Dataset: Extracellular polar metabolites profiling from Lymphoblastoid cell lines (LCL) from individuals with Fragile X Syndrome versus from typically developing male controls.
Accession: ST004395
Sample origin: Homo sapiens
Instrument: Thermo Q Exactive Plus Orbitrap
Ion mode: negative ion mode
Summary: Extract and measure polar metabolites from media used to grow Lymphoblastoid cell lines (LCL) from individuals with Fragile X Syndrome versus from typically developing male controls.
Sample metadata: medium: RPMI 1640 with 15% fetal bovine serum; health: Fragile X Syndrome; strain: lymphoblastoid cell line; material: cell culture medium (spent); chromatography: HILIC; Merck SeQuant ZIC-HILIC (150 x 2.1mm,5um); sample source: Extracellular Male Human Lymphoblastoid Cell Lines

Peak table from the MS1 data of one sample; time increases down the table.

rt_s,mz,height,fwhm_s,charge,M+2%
896,159.030,7.4e4,6,-,-
896,147.030,7.3e4,7,-,-
896,204.088,7.0e4,7,-,-
896,196.062,7.0e4,12,-,-
896,199.062,7.0e4,9,-,-
896,158.035,6.4e4,15,-,-
896,225.089,6.3e4,9,-,-
896,172.051,6.2e4,7,-,-
896,169.051,6.2e4,6,-,-
896,203.093,6.1e4,10,-,-
896,226.073,6.0e4,4,-,-
896,135.019,5.7e4,15,-,-
896,165.077,5.6e4,4,-,-
896,243.100,5.3e4,3,-,-
896,199.073,5.2e4,7,-,-
896,118.950,5.1e4,114,-,-
896,182.046,5.1e4,13,-,-
896,158.071,5.0e4,12,-,-
896,176.082,4.7e4,13,-,-
896,160.062,4.6e4,9,-,-
896,218.068,4.5e4,4,-,-
896,180.077,4.2e4,9,-,-
896,98.035,4.2e4,9,-,-
896,149.035,4.2e4,9,-,-
896,217.073,4.1e4,6,-,-
896,220.083,4.1e4,6,-,-
904,94.992,2.7e5,108,-,-
904,94.003,8.0e4,6,-,-
904,141.029,4.1e4,18,-,-
905,74.023,1.7e5,7,-,-
910,114.055,2.7e5,37,-,-
917,91.029,3.9e5,15,1,-
917,143.107,3.2e5,12,-,-
917,107.024,2.2e5,13,-,-
917,150.066,2.0e5,15,-,-
917,108.019,2.0e5,9,-,-
917,93.008,1.7e5,12,-,-
917,164.046,1.1e5,15,-,-
917,166.061,9.0e4,9,-,-
917,178.061,7.3e4,12,-,-
